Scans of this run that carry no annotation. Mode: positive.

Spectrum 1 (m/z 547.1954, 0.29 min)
| m/z | rel. int. |
|---|---|
| 233.078 | 106 |
| 337.105 | 999 |
| 338.107 | 217 |

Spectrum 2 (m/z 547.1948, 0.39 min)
| m/z | rel. int. |
|---|---|
| 233.077 | 142 |
| 337.104 | 999 |
| 338.108 | 174 |

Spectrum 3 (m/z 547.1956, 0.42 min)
| m/z | rel. int. |
|---|---|
| 233.077 | 119 |
| 337.104 | 999 |
| 338.108 | 173 |

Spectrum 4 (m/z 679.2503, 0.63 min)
| m/z | rel. int. |
|---|---|
| 337.104 | 622 |
| 338.107 | 107 |
| 365.136 | 999 |
| 366.138 | 185 |

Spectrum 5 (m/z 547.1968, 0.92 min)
| m/z | rel. int. |
|---|---|
| 233.077 | 113 |
| 337.104 | 999 |
| 338.107 | 181 |

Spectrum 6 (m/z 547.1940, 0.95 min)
| m/z | rel. int. |
|---|---|
| 233.078 | 120 |
| 337.104 | 999 |
| 338.107 | 202 |

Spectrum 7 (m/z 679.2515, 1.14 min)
| m/z | rel. int. |
|---|---|
| 337.104 | 541 |
| 338.108 | 112 |
| 365.136 | 999 |
| 366.139 | 204 |

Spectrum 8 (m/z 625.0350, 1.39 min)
| m/z | rel. int. |
|---|---|
| 540.006 | 100 |
| 622.029 | 999 |
| 623.031 | 174 |

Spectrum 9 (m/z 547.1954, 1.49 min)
| m/z | rel. int. |
|---|---|
| 233.078 | 133 |
| 337.104 | 999 |
| 338.107 | 190 |

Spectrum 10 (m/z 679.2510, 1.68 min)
| m/z | rel. int. |
|---|---|
| 337.103 | 521 |
| 338.108 | 110 |
| 365.136 | 999 |
| 366.139 | 225 |

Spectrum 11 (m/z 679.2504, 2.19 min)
| m/z | rel. int. |
|---|---|
| 337.104 | 551 |
| 338.107 | 129 |
| 365.136 | 999 |
| 366.139 | 202 |

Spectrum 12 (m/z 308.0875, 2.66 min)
| m/z | rel. int. |
|---|---|
| 92.050 | 81 |
| 93.034 | 118 |
| 95.062 | 123 |
| 96.069 | 76 |
| 108.044 | 125 |
| 120.045 | 321 |
| 122.070 | 67 |
| 123.079 | 559 |
| 124.087 | 999 |
| 125.072 | 71 |
| 125.089 | 79 |
| 136.040 | 191 |
| 138.055 | 53 |
| 148.050 | 509 |
| 149.053 | 57 |
| 184.006 | 471 |
| 186.034 | 141 |
| 204.044 | 452 |
| 213.112 | 142 |
| 241.108 | 538 |
| 242.114 | 81 |
| 308.092 | 171 |

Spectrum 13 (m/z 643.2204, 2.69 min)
| m/z | rel. int. |
|---|---|
| 149.058 | 65 |
| 301.074 | 77 |
| 365.136 | 999 |
| 366.138 | 217 |
| 367.141 | 50 |
| 602.026 | 149 |

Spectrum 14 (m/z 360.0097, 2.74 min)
| m/z | rel. int. |
|---|---|
| 105.033 | 678 |
| 106.037 | 67 |
| 149.060 | 60 |
| 163.075 | 999 |
| 164.079 | 185 |
| 285.073 | 47 |

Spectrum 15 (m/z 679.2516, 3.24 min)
| m/z | rel. int. |
|---|---|
| 337.104 | 551 |
| 338.107 | 106 |
| 365.135 | 999 |
| 366.139 | 233 |

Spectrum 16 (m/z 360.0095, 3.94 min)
| m/z | rel. int. |
|---|---|
| 105.034 | 794 |
| 106.037 | 128 |
| 163.075 | 999 |
| 164.079 | 100 |
| 215.022 | 45 |

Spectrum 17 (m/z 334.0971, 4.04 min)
| m/z | rel. int. |
|---|---|
| 105.034 | 259 |
| 149.059 | 999 |
| 150.064 | 94 |

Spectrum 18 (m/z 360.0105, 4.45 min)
| m/z | rel. int. |
|---|---|
| 105.034 | 744 |
| 106.036 | 100 |
| 163.075 | 999 |
| 164.078 | 65 |

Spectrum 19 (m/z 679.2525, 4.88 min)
| m/z | rel. int. |
|---|---|
| 337.104 | 471 |
| 338.106 | 107 |
| 365.135 | 999 |
| 366.139 | 205 |

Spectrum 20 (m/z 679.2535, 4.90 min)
| m/z | rel. int. |
|---|---|
| 337.104 | 506 |
| 338.107 | 97 |
| 365.135 | 999 |
| 366.139 | 173 |

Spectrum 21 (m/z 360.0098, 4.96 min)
| m/z | rel. int. |
|---|---|
| 105.034 | 808 |
| 106.035 | 87 |
| 163.050 | 44 |
| 163.075 | 999 |
| 164.077 | 110 |
| 179.001 | 42 |
| 215.017 | 43 |

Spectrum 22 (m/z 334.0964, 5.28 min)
| m/z | rel. int. |
|---|---|
| 105.034 | 343 |
| 149.059 | 999 |
| 150.063 | 94 |
| 215.022 | 47 |

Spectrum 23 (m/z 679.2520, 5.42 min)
| m/z | rel. int. |
|---|---|
| 337.104 | 517 |
| 338.105 | 100 |
| 365.136 | 999 |
| 366.139 | 214 |

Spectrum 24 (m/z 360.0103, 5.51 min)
| m/z | rel. int. |
|---|---|
| 105.034 | 999 |
| 106.039 | 49 |
| 163.075 | 985 |
| 164.079 | 70 |
| 197.011 | 104 |

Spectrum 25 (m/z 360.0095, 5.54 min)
| m/z | rel. int. |
|---|---|
| 105.034 | 814 |
| 106.036 | 55 |
| 149.062 | 65 |
| 163.075 | 999 |
| 164.076 | 160 |
| 197.014 | 57 |
| 330.140 | 56 |

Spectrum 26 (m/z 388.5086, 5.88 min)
| m/z | rel. int. |
|---|---|
| 105.033 | 111 |
| 119.050 | 999 |
| 120.052 | 73 |
| 149.060 | 118 |
| 150.063 | 52 |
| 160.993 | 78 |
| 178.999 | 60 |
| 197.011 | 130 |
| 215.022 | 178 |
| 267.060 | 51 |

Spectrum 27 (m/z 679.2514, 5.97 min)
| m/z | rel. int. |
|---|---|
| 337.105 | 599 |
| 338.105 | 110 |
| 365.135 | 999 |
| 366.139 | 233 |

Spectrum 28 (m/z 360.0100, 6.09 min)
| m/z | rel. int. |
|---|---|
| 105.033 | 999 |
| 119.050 | 125 |
| 120.053 | 60 |
| 149.058 | 59 |
| 163.075 | 836 |
| 164.077 | 72 |
| 215.018 | 54 |

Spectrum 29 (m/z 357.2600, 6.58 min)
| m/z | rel. int. |
|---|---|
| 105.034 | 112 |
| 149.062 | 34 |
| 163.075 | 161 |
| 197.011 | 32 |
| 215.019 | 51 |
| 355.282 | 85 |
| 357.261 | 999 |

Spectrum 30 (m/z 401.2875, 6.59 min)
| m/z | rel. int. |
|---|---|
| 105.033 | 45 |
| 115.959 | 21 |
| 133.970 | 20 |
| 149.059 | 89 |
| 151.978 | 12 |
| 160.992 | 15 |
| 163.077 | 19 |
| 179.002 | 44 |
| 197.011 | 73 |
| 215.023 | 107 |
| 267.057 | 20 |
| 285.063 | 35 |
| 399.077 | 21 |
| 399.308 | 43 |
| 401.287 | 999 |

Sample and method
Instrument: maXis
Run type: blank
Method: C18 RP-UPLC maXis Impact positive mode
